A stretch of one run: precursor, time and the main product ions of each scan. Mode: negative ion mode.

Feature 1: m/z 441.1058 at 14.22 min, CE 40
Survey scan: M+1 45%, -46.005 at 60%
       m/e norm. int.
---------------------
   441.106        100
   377.144         36
   302.285         20
   234.971         16
    99.926         15
   381.159         14
   325.183         10
   149.969          9
   163.888          8
    56.958          7
    50.957          7

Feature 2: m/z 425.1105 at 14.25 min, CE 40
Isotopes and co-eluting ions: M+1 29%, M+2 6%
       m/e norm. int.
---------------------
   425.110        100
    99.926         82
   361.149         32
   218.976         15
   183.012          8
   325.184          5
   115.921          4
   282.938          3
   295.139          2

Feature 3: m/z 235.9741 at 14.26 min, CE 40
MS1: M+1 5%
       m/e norm. int.
---------------------
    59.014        100
   191.985          8
   235.974          4
   208.952          2

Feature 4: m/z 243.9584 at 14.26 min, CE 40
       m/e norm. int.
---------------------
   142.925        100
   243.958         47
   141.929         31
   143.926          8
   199.851          4
    73.965          4

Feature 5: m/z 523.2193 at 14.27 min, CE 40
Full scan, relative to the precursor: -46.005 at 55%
       m/e norm. int.
---------------------
   505.207        100
   116.929         89
   302.278         77
    73.073         28
   234.820         28
   132.837         23

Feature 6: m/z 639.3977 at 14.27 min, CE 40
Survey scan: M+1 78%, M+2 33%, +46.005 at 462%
       m/e norm. int.
---------------------
   395.174        100
   363.149         19
   639.397         18
   558.066          9
   249.316          9
   515.819          8
   322.057          8

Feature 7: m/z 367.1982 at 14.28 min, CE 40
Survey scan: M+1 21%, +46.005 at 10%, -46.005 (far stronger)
       m/e norm. int.
---------------------
    96.960        100
   302.296         37
    79.958         14
   142.926         11
   128.038          9

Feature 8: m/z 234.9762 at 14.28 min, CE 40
       m/e norm. int.
---------------------
    59.014        100
   207.952          5
   234.976          4
   148.940          4

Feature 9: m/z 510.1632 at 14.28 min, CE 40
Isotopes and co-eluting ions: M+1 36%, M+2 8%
       m/e norm. int.
---------------------
   116.929        100
   115.921         83
   510.163         26
   492.154         26
   164.896         18
   506.133         16
    99.926         14
    79.957         10
   149.987          8
   100.934          7
   408.221          7
   454.991          4
   178.018          4
   302.274          3
   142.144          3
   351.878          3
    90.971          3

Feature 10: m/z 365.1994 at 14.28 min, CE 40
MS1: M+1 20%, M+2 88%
       m/e norm. int.
---------------------
   120.977        100
   302.293         36
   365.203         29
   138.988         23
   274.099          8
    52.037          8

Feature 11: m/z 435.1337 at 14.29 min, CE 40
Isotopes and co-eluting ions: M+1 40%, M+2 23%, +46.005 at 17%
       m/e norm. int.
---------------------
   435.132        100
   265.939         19
   405.123         19
   237.870         15
   233.911         12
   420.107         10
    64.067          8

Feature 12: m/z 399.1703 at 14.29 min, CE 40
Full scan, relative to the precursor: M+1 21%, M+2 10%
       m/e norm. int.
---------------------
   154.948        100
   399.171         10
   172.958          7
   381.161          3

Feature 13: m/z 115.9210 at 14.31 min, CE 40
       m/e norm. int.
---------------------
   115.921        100
    99.926         39
   100.926          1

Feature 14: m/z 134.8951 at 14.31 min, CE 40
       m/e norm. int.
---------------------
   134.895        100
    99.926          5
   120.978          1
    66.953          1

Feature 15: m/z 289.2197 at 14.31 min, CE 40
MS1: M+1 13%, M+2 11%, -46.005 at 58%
       m/e norm. int.
---------------------
   289.218        100
   129.108         64
   261.215         62

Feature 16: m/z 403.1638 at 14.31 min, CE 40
       m/e norm. int.
---------------------
   227.201        100
   321.192         95
   403.163         71
    59.014         64
    76.970         21
   303.183         20
   302.297         20
   156.944         17
   159.044         15
   115.920         15
   125.041         10
    52.905          9

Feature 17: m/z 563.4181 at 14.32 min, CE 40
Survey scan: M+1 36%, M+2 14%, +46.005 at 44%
       m/e norm. int.
---------------------
   227.202        100
   142.925         36
   302.281         31
   139.975         21
   101.932         20

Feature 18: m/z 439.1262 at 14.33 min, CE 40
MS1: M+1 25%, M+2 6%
       m/e norm. int.
---------------------
   439.125        100
    99.926         67
   375.164         27
   183.013         15
   218.976          9
   302.289          6
   239.076          5
   232.992          5
   339.198          4
   296.952          4

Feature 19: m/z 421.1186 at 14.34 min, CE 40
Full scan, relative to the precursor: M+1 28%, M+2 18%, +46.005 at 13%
       m/e norm. int.
---------------------
   421.118        100
   251.923         25
   233.911         16
   237.870         16
   339.200         14
   236.862         12
   234.920         12
   261.943         10
    99.926          8
   406.096          7
   236.899          6
   177.903          6
   302.280          5
   275.958          5
   246.918          4
   178.910          4
   237.905          3
   235.891          3
   238.879          3
   253.865          3
   397.679          3
   103.131          2

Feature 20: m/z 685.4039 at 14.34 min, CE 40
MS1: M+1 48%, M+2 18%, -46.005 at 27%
       m/e norm. int.
---------------------
   381.158        100
    78.959         92
   625.191         62
   625.380         56
   363.150         32
   302.291         19
   155.904         11
   152.996         11
   130.111          9

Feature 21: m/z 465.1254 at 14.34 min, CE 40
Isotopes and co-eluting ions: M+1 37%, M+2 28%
       m/e norm. int.
---------------------
   465.123        100
   116.929         87
   421.119         65
   302.300         24
   251.923         20
   142.926         17
   237.870         16
   233.912         16
    99.926         15
   406.098         10
   177.903          9
   237.905          9
   294.058          9

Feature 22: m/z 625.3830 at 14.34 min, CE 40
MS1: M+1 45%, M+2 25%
       m/e norm. int.
---------------------
   381.160        100
   363.149         34
   625.381         19
    78.959          9
   365.128          8
   210.956          7
   302.297          4
   381.217          4
   381.103          3
   444.530          2
   353.251          2
    84.022          2

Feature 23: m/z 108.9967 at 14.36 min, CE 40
       m/e norm. int.
---------------------
    76.970        100
   108.997         36
    94.981         28
    60.975          7
    90.986          6

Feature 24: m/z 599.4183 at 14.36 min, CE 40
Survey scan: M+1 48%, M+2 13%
       m/e norm. int.
---------------------
   277.218        100
    78.959         32
   405.230         27
   302.279         26
   581.833         26
   329.853         24
    83.035         22

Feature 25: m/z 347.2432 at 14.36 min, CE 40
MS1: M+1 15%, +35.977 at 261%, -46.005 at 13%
       m/e norm. int.
---------------------
    59.014        100
   302.305         45
   181.121         42
   162.802         36

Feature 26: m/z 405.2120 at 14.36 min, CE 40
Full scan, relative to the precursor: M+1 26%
       m/e norm. int.
---------------------
   405.214        100
   302.297         70
   323.191         49
   129.904         33
   123.849         29
   101.136         26

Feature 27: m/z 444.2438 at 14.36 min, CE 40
       m/e norm. int.
---------------------
   444.244        100
   302.288         17
    73.072          9
   378.936          8
   339.193          8

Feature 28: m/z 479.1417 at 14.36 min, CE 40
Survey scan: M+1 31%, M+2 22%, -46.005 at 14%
       m/e norm. int.
---------------------
   479.140        100
   254.222         67
   253.218         64
   116.929         59
    78.959         30
   234.986         29
   435.134         28
   101.138         17

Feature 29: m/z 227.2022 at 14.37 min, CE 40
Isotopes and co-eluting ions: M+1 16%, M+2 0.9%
       m/e norm. int.
---------------------
   227.202        100
    56.800          1

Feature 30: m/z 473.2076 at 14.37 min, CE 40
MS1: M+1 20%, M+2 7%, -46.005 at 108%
       m/e norm. int.
---------------------
   228.931        100
   168.964         78
   383.156         71
   226.989         63
   423.117         54
   302.307         51
   211.958         47
   228.985         46
    61.081         44
    66.090         43

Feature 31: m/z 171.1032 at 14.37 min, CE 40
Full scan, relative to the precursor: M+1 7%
       m/e norm. int.
---------------------
   171.103        100
   127.113          6

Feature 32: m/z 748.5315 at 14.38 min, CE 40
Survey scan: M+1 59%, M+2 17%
       m/e norm. int.
---------------------
   302.289        100
   327.233         69
   748.523         50
    78.959         41
   506.758         29
   544.132         28
   283.244         28
   511.408         27
   156.822         25
   217.068         24

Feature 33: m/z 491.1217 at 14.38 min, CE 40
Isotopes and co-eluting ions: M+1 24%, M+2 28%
       m/e norm. int.
---------------------
   491.124        100
   321.926         23
   142.925         22
   277.919         22
   112.929         20
   118.143         18
   348.292         18

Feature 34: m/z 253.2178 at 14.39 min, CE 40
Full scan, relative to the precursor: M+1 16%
       m/e norm. int.
---------------------
   253.218        100
   116.929          1

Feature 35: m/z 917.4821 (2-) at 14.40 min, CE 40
       m/e norm. int.
---------------------
   917.481        100
   290.089         35
  1544.876         19
  1545.871         15
   126.056          7
  1546.874          6
   302.296          5
   142.052          5
   154.052          5
   291.093          4
   138.057          3
   168.067          3
   581.186          3
   170.047          2
   150.057          2
   308.296          2
   888.635          2
  1253.764          2
   895.469          1
   806.928          1
   272.079          1
   228.595          1

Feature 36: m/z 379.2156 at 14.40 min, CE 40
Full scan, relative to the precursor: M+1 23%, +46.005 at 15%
       m/e norm. int.
---------------------
   134.993        100
   365.202         31
   153.004         27
   120.978          9
   297.243          7
   347.188          7
    59.014          6
   379.219          6
   133.997          5
   133.009          5
   138.988          4
   302.303          4
   158.119          2
   285.731          2

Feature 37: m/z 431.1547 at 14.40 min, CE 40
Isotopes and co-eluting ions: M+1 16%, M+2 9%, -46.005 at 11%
       m/e norm. int.
---------------------
   160.936        100
   116.929         94
   142.925         74
   343.140         39
   431.158         37
   387.149         25
   302.297         24
    59.014         18
   253.218         15
   130.825         11
    98.049         11

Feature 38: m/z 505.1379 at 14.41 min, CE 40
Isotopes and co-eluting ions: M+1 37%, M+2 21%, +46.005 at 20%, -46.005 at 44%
       m/e norm. int.
---------------------
   505.139        100
   302.303         32
   302.270         29
   142.926         24
   106.991         23
    55.035         23
    76.022         21
    50.031         21

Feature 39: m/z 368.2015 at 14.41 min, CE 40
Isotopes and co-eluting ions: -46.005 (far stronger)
       m/e norm. int.
---------------------
   114.165        100
   100.498         91
   164.203         91
    76.844         82
    99.926         81
   172.937         79
   124.238         79
   123.664         78
    89.287         74
    60.543         73
    50.838         71

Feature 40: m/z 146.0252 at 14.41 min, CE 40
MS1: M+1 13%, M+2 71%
       m/e norm. int.
---------------------
   146.025        100
   102.751          9
    56.465          8
    67.124          8
    63.458          7
   101.348          7

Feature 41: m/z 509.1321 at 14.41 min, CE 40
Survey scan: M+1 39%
       m/e norm. int.
---------------------
   116.929        100
   167.800         11
   349.021         10
   255.858         10
   153.805         10

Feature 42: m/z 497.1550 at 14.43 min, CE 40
       m/e norm. int.
---------------------
   437.133        100
   243.864         28
   252.983         21
   455.140         19
   239.905         16
   234.285         14
   104.910         14
   149.186         13
   364.708         13
    78.960         12

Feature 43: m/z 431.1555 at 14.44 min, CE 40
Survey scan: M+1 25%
       m/e norm. int.
---------------------
   116.929        100
   160.936         75
   142.925         71
   431.159         43
   253.218         33
    59.014         30
   343.142         21
   177.903         12
   387.148         10
   401.262         10
   362.126          9
   115.922          9

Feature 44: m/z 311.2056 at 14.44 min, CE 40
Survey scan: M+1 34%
       m/e norm. int.
---------------------
   311.206        100
   277.218         45
   302.308         21
   302.272         19
   183.013         16
    54.957         10
   118.137         10
   197.032         10

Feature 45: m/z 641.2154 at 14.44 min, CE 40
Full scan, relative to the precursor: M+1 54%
       m/e norm. int.
---------------------
    78.959        100
   196.039         61
   397.174         36
   302.304         20
   288.978         18
   396.176         17
   317.964         10
    70.966         10

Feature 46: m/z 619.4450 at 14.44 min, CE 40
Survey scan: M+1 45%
       m/e norm. int.
---------------------
   297.245        100
    59.014         88
   365.200         45
   612.884         39
   119.158         33
   172.950         31
    66.043         28

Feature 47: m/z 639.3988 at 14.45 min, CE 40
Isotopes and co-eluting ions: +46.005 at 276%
       m/e norm. int.
---------------------
   395.175        100
   363.150         33
   639.396         31
    78.959         21
   302.275         20
   302.314         18
   391.735          8
   202.800          7

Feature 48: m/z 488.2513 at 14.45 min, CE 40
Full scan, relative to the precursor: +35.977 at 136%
       m/e norm. int.
---------------------
   302.282        100
   488.251         91
   131.014         62
   130.017         48
   172.952         27
   356.230         26
   158.833         26
    87.940         22

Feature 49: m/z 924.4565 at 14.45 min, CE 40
       m/e norm. int.
---------------------
   524.277        100
   577.090         30
   327.236         29
   137.998         27
   507.146         25
   467.514         24
    78.959         21

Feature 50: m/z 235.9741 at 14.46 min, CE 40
       m/e norm. int.
---------------------
    59.014        100
   191.984          8
   235.974          5
    60.017          3
   208.952          2

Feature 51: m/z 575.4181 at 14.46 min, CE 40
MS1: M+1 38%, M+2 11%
       m/e norm. int.
---------------------
   253.218        100

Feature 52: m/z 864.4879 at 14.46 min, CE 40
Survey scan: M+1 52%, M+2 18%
       m/e norm. int.
---------------------
   339.201        100
   183.013         25
   327.234          3

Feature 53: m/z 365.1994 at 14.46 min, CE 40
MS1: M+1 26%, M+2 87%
       m/e norm. int.
---------------------
   120.977        100
   365.199         29
   138.988         24
   302.299         10

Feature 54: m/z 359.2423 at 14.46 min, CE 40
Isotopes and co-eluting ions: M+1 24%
       m/e norm. int.
---------------------
   105.018        100
   253.218         86
   302.278         82
    80.965         30
    79.972         29
   163.881         25
    91.859         21

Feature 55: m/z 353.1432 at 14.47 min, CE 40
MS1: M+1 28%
       m/e norm. int.
---------------------
   116.929        100
   353.144         94
    99.926         65
   115.921         26
   211.045         16
   197.029         12
   114.151          5
   103.023          5
    71.057          5

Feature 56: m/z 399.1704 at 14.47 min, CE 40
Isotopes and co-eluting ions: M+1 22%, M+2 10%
       m/e norm. int.
---------------------
   154.948        100
   399.170         10
   172.958          8
   381.160          3
   383.139          2

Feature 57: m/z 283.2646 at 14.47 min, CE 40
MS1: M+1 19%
       m/e norm. int.
---------------------
   237.223        100
   191.181         55
    73.070         52

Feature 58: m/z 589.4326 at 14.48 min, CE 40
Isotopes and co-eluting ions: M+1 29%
       m/e norm. int.
---------------------
   253.218        100
   302.296         72
   250.980         22
   118.920         19
    76.877         18

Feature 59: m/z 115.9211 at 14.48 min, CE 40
       m/e norm. int.
---------------------
   115.921        100
    99.926         40
   100.926          1

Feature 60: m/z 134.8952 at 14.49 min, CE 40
       m/e norm. int.
---------------------
   134.895        100
    99.926          6
   120.977          2
   117.920          1
    83.915          1
   103.130          1

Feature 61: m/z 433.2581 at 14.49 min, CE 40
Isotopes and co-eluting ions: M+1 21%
       m/e norm. int.
---------------------
   327.232        100
   302.293         80
   283.242         56
   105.017         50
   425.424         28
   392.909         26
   123.106         22

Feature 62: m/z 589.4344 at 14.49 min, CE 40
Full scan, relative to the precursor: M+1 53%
       m/e norm. int.
---------------------
   253.217        100
   302.298         82
   101.129         18
   469.089         17
   496.421         17
   461.450         17
   177.205         15
   121.896         14

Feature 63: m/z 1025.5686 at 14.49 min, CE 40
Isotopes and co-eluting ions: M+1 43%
       m/e norm. int.
---------------------
   500.276        100
   524.279         93
    78.959         43
   303.233         39
   302.278         36
   327.232         32
   402.456         27
   336.718         26
   759.932         25
   306.015         24
   172.942         23

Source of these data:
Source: Mus musculus
MS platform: Thermo Q Exactive HF hybrid Orbitrap
Material: anterior cingulate cortex
Strain: C57 (wild-type control for Shank3b)
Genotype: wild type
Sample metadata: chromatography: Reversed phase; Thermo Hypersil GOLD aQ (100 x 2.1mm,1.9um)
Dataset: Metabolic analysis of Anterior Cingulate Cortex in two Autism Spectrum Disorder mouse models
